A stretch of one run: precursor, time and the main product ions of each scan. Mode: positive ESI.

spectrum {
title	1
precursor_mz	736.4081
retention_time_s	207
mz:100.1135 I:107
mz:100.1256 I:19
mz:177.1139 I:39
mz:219.1718 I:14
mz:220.1780 I:43
mz:309.2717 I:128
mz:329.0046 I:70
mz:353.1820 I:55
mz:353.1932 I:18
mz:388.1475 I:57
mz:391.2793 I:57
mz:393.2865 I:19
mz:445.2132 I:41
mz:495.1911 I:22
mz:607.3227 I:406
mz:618.1812 I:72
mz:637.3349 I:306
mz:637.3779 I:49
mz:667.3915 I:100
mz:674.1962 I:75
mz:736.4117 I:999
}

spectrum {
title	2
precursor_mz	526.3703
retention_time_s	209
mz:88.1097 I:37
mz:109.0963 I:29
mz:136.0473 I:27
mz:181.1200 I:50
mz:207.1002 I:20
mz:221.1200 I:21
mz:225.2151 I:28
mz:227.2010 I:21
mz:327.2022 I:33
mz:405.3226 I:37
mz:405.3429 I:75
mz:406.2230 I:65
mz:413.2670 I:75
mz:423.3070 I:29
mz:431.0755 I:67
mz:466.3406 I:40
mz:473.4271 I:30
mz:491.3199 I:31
mz:508.3591 I:31
mz:509.3546 I:94
mz:509.4267 I:84
mz:526.3718 I:999
}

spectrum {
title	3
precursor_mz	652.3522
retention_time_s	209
mz:88.1130 I:148
mz:184.0756 I:5
mz:261.1106 I:33
mz:262.1102 I:9
mz:367.2653 I:19
mz:368.2602 I:17
mz:368.2790 I:11
mz:650.2597 I:20
mz:652.3497 I:999
}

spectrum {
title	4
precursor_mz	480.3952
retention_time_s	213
mz:88.1133 I:776
mz:89.1162 I:297
mz:90.1208 I:34
mz:133.0866 I:16
mz:223.0620 I:10
mz:281.0515 I:9
mz:372.9716 I:8
mz:414.2705 I:15
mz:420.2037 I:8
mz:445.3297 I:10
mz:463.1172 I:10
mz:463.3979 I:144
mz:480.3958 I:999
}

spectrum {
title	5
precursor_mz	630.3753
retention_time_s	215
mz:100.1127 I:111
mz:119.0848 I:65
mz:133.0622 I:17
mz:184.0699 I:9
mz:235.1499 I:16
mz:240.1364 I:16
mz:240.1692 I:12
mz:243.0991 I:13
mz:263.1252 I:10
mz:307.1143 I:13
mz:355.0648 I:11
mz:397.1997 I:58
mz:411.1877 I:12
mz:510.2044 I:14
mz:526.1683 I:10
mz:531.0315 I:15
mz:531.2731 I:366
mz:568.2116 I:10
mz:570.3140 I:11
mz:613.4518 I:12
mz:624.7036 I:9
mz:630.3772 I:999
}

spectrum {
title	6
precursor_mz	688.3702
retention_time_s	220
mz:105.0697 I:61
mz:133.0860 I:62
mz:149.0228 I:144
mz:167.0320 I:42
mz:177.1113 I:57
mz:185.0938 I:38
mz:271.1395 I:36
mz:279.1584 I:36
mz:285.1710 I:85
mz:391.2832 I:432
mz:411.1996 I:41
mz:413.2177 I:48
mz:431.2254 I:252
mz:459.2796 I:65
mz:503.3044 I:360
mz:511.2464 I:74
mz:549.2675 I:152
mz:551.2827 I:473
mz:653.4346 I:51
mz:671.3374 I:570
mz:671.5043 I:46
mz:688.3656 I:999
}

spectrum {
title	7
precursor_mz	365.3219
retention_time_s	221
mz:59.0700 I:10
mz:84.0811 I:22
mz:88.1088 I:6
mz:127.0851 I:22
mz:156.9640 I:12
mz:180.0734 I:19
mz:203.0493 I:75
mz:216.9837 I:14
mz:222.1389 I:14
mz:264.1432 I:10
mz:281.2027 I:5
mz:282.1453 I:16
mz:282.1573 I:16
mz:291.2854 I:22
mz:347.2319 I:36
mz:347.3032 I:9
mz:347.3264 I:18
mz:365.3224 I:999
}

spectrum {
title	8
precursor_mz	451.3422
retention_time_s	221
mz:59.0634 I:194
mz:60.0603 I:11
mz:60.0679 I:26
mz:60.0777 I:21
mz:60.0845 I:56
mz:88.1217 I:18
mz:102.1279 I:15
mz:149.0218 I:6
mz:347.3304 I:18
mz:348.3227 I:36
mz:388.8630 I:29
mz:392.2576 I:29
mz:433.3912 I:30
mz:434.3885 I:40
mz:451.3478 I:999
}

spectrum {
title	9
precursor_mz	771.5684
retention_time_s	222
mz:184.0798 I:17
mz:301.1451 I:19
mz:309.2793 I:53
mz:381.2924 I:42
mz:413.2665 I:999
mz:711.3524 I:18
mz:754.5710 I:11
mz:771.5786 I:134
}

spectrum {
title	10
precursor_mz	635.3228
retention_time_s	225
mz:163.1098 I:25
mz:215.1433 I:9
mz:219.1771 I:42
mz:223.0527 I:9
mz:241.0693 I:5
mz:241.1912 I:12
mz:271.2083 I:13
mz:279.1162 I:30
mz:305.0294 I:11
mz:335.1788 I:11
mz:335.1889 I:6
mz:361.0951 I:24
mz:417.1664 I:8
mz:467.1390 I:84
mz:519.1110 I:12
mz:523.2002 I:143
mz:579.2649 I:192
mz:635.3256 I:999
}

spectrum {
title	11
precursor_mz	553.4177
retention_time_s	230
mz:59.0639 I:106
mz:321.0910 I:10
mz:321.1063 I:13
mz:377.2019 I:7
mz:413.2759 I:7
mz:429.2320 I:7
mz:489.4631 I:14
mz:493.2323 I:20
mz:493.2586 I:13
mz:493.3053 I:10
mz:493.3451 I:14
mz:499.4552 I:8
mz:500.4668 I:9
mz:509.2155 I:8
mz:517.4583 I:15
mz:518.3782 I:8
mz:518.4695 I:28
mz:535.4705 I:23
mz:536.4059 I:10
mz:536.4615 I:8
mz:536.5497 I:10
mz:553.4188 I:999
}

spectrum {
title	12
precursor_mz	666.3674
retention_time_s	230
mz:88.1131 I:168
mz:184.0717 I:14
mz:199.1286 I:6
mz:227.2015 I:22
mz:237.1533 I:14
mz:276.1140 I:11
mz:276.1269 I:19
mz:276.2008 I:30
mz:359.3157 I:34
mz:413.2615 I:23
mz:560.1335 I:11
mz:562.0844 I:5
mz:603.4374 I:26
mz:604.2535 I:16
mz:606.1476 I:11
mz:606.2205 I:22
mz:606.4082 I:11
mz:621.2913 I:28
mz:631.4909 I:17
mz:649.3074 I:34
mz:649.5025 I:23
mz:666.3687 I:999
}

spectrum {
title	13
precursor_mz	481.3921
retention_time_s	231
mz:59.0643 I:37
mz:88.1120 I:304
mz:89.1162 I:99
mz:89.1248 I:30
mz:89.9796 I:10
mz:90.1215 I:52
mz:109.1016 I:29
mz:257.0032 I:79
mz:271.2592 I:22
mz:327.2890 I:999
mz:361.2068 I:31
mz:420.9738 I:67
mz:481.3983 I:286
}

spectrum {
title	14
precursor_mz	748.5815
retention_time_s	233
mz:133.0847 I:16
mz:184.0697 I:47
mz:219.1703 I:17
mz:295.0994 I:11
mz:309.2783 I:67
mz:310.2864 I:20
mz:341.0943 I:28
mz:341.1064 I:18
mz:357.2090 I:16
mz:358.3093 I:127
mz:391.2922 I:13
mz:413.2669 I:999
mz:507.2157 I:11
mz:513.3299 I:11
mz:619.3228 I:20
mz:624.7734 I:12
mz:688.3558 I:13
mz:731.4569 I:35
mz:744.8649 I:13
mz:745.0624 I:36
}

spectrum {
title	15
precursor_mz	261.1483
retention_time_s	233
mz:55.9891 I:51
mz:88.1119 I:258
mz:98.9768 I:999
mz:99.9804 I:241
mz:140.0027 I:386
mz:140.9652 I:122
mz:141.0000 I:122
mz:141.0386 I:429
mz:159.0319 I:87
mz:160.0346 I:348
mz:160.0456 I:87
mz:201.0717 I:49
mz:201.0967 I:97
mz:219.1187 I:254
}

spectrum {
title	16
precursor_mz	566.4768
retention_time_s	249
mz:88.1128 I:344
mz:102.1292 I:11
mz:149.0215 I:7
mz:175.1502 I:13
mz:176.0843 I:6
mz:219.1691 I:9
mz:311.2945 I:10
mz:369.3485 I:75
mz:413.2615 I:10
mz:414.2743 I:10
mz:415.2782 I:6
mz:419.3494 I:17
mz:451.4470 I:5
mz:479.3614 I:12
mz:479.3745 I:42
mz:505.2650 I:6
mz:506.1760 I:6
mz:507.2626 I:6
mz:513.4851 I:15
mz:531.4796 I:7
mz:549.5074 I:9
mz:566.4763 I:999
}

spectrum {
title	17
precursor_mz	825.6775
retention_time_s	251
mz:117.0910 I:40
mz:175.1322 I:74
mz:233.1738 I:61
mz:291.2155 I:48
mz:349.2574 I:30
mz:407.2979 I:14
mz:541.3927 I:999
mz:808.6465 I:360
mz:825.6731 I:787
}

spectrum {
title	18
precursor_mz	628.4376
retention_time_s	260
mz:89.0592 I:9
mz:104.1071 I:23
mz:119.0871 I:34
mz:133.0640 I:20
mz:146.9827 I:11
mz:177.0898 I:252
mz:238.1550 I:17
mz:281.0471 I:14
mz:315.3051 I:21
mz:355.0672 I:23
mz:371.1166 I:10
mz:413.2600 I:13
mz:414.2657 I:18
mz:415.2361 I:55
mz:445.1141 I:17
mz:477.3610 I:11
mz:485.3527 I:16
mz:569.3562 I:287
mz:587.4206 I:25
mz:611.4247 I:160
mz:611.4750 I:28
mz:628.4312 I:999
}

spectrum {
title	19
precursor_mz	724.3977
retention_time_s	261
mz:59.0641 I:28
mz:88.1126 I:109
mz:184.0740 I:70
mz:213.1874 I:27
mz:309.2658 I:22
mz:309.2849 I:79
mz:310.2794 I:33
mz:353.2952 I:23
mz:413.2664 I:999
mz:414.2741 I:31
mz:489.2857 I:20
mz:531.2723 I:52
mz:601.4242 I:23
mz:662.2369 I:24
mz:663.2471 I:24
mz:664.3616 I:72
mz:665.3533 I:24
mz:707.3467 I:25
mz:707.3858 I:115
mz:719.9622 I:66
mz:720.2092 I:29
mz:722.2444 I:25
}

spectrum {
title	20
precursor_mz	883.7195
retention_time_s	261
mz:117.0919 I:32
mz:175.1329 I:75
mz:233.1740 I:59
mz:291.2172 I:43
mz:349.2581 I:37
mz:407.2998 I:22
mz:465.3409 I:11
mz:599.4332 I:999
mz:866.6875 I:341
mz:883.7149 I:879
}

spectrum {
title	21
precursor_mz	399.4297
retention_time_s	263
mz:59.0624 I:16
mz:88.1134 I:999
mz:101.0971 I:10
mz:143.0120 I:18
mz:173.0923 I:13
mz:199.0712 I:76
mz:256.9656 I:29
mz:299.1608 I:184
mz:304.2986 I:12
mz:312.1977 I:13
mz:312.3288 I:43
mz:322.3179 I:21
mz:338.3428 I:21
mz:338.9686 I:57
mz:339.3429 I:114
mz:381.3167 I:64
mz:382.3239 I:12
mz:399.4297 I:357
}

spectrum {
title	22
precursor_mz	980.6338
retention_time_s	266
mz:133.0848 I:46
mz:177.1128 I:41
mz:309.2787 I:308
mz:310.2799 I:59
mz:327.2036 I:31
mz:441.3615 I:44
mz:459.2765 I:34
mz:476.3051 I:53
mz:643.2895 I:454
mz:652.4098 I:34
mz:652.5071 I:25
mz:696.5237 I:26
mz:740.5516 I:38
mz:972.3823 I:27
mz:974.9476 I:39
mz:975.2778 I:36
mz:976.1071 I:37
mz:976.1340 I:25
mz:976.3826 I:137
mz:976.6147 I:108
mz:976.6437 I:58
mz:980.6265 I:999
}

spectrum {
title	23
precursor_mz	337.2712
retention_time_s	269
mz:59.0638 I:449
mz:84.0821 I:345
mz:95.0891 I:81
mz:102.1323 I:253
mz:135.1175 I:194
mz:136.1185 I:390
mz:160.9855 I:212
mz:194.1012 I:349
mz:216.9456 I:861
mz:225.1543 I:251
mz:226.1624 I:377
mz:236.1451 I:761
mz:254.1398 I:666
mz:254.1571 I:999
mz:279.0944 I:558
mz:295.1538 I:431
mz:295.2132 I:718
mz:320.2972 I:897
}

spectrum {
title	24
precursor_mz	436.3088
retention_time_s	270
mz:57.0736 I:12
mz:71.0872 I:24
mz:98.9769 I:27
mz:113.1330 I:34
mz:149.0230 I:582
mz:167.0342 I:92
mz:261.1494 I:19
mz:279.1583 I:110
mz:370.2421 I:12
mz:374.2712 I:126
mz:376.2876 I:999
mz:391.2838 I:659
mz:394.3017 I:25
mz:419.1637 I:37
mz:419.3110 I:29
}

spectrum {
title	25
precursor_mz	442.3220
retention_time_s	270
mz:88.1131 I:27
mz:102.1285 I:49
mz:104.9940 I:169
mz:327.2846 I:32
mz:360.3246 I:999
mz:369.2323 I:17
mz:425.2969 I:41
mz:425.3194 I:36
mz:442.3267 I:351
}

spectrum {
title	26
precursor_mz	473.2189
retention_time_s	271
mz:117.0085 I:14
mz:129.0103 I:19
mz:147.0197 I:103
mz:147.1171 I:30
mz:159.0207 I:14
mz:165.0316 I:35
mz:210.9913 I:34
mz:225.0678 I:14
mz:229.0018 I:35
mz:305.0334 I:44
mz:361.0969 I:105
mz:387.1504 I:11
mz:413.2646 I:164
mz:417.1588 I:999
mz:473.2209 I:521
}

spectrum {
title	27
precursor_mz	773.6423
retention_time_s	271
mz:184.0735 I:19
mz:219.1743 I:11
mz:309.2731 I:12
mz:376.2890 I:89
mz:391.2773 I:26
mz:435.4044 I:49
mz:436.3082 I:999
mz:436.4070 I:59
mz:773.6414 I:608
}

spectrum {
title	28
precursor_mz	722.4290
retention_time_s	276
mz:60.0835 I:7
mz:100.1131 I:10
mz:101.1124 I:6
mz:102.1291 I:321
mz:509.1852 I:6
mz:565.2437 I:6
mz:621.3085 I:104
mz:623.3083 I:7
mz:722.4265 I:999
}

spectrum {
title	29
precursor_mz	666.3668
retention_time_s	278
mz:223.0517 I:12
mz:271.2050 I:14
mz:279.1137 I:15
mz:335.1769 I:22
mz:433.1534 I:25
mz:453.1212 I:26
mz:509.1838 I:118
mz:565.2459 I:87
mz:621.3080 I:999
mz:666.3654 I:927
}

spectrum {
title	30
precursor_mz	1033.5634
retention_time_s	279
mz:413.2656 I:435
mz:643.2911 I:783
mz:1033.5649 I:999
}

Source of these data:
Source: Rattus norvegicus
This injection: material: plasma; time: 4 week of age; strain: high capacity runner (HCR); treatment: untrained control; method: RP LC-QTOF; sex: Male
Title: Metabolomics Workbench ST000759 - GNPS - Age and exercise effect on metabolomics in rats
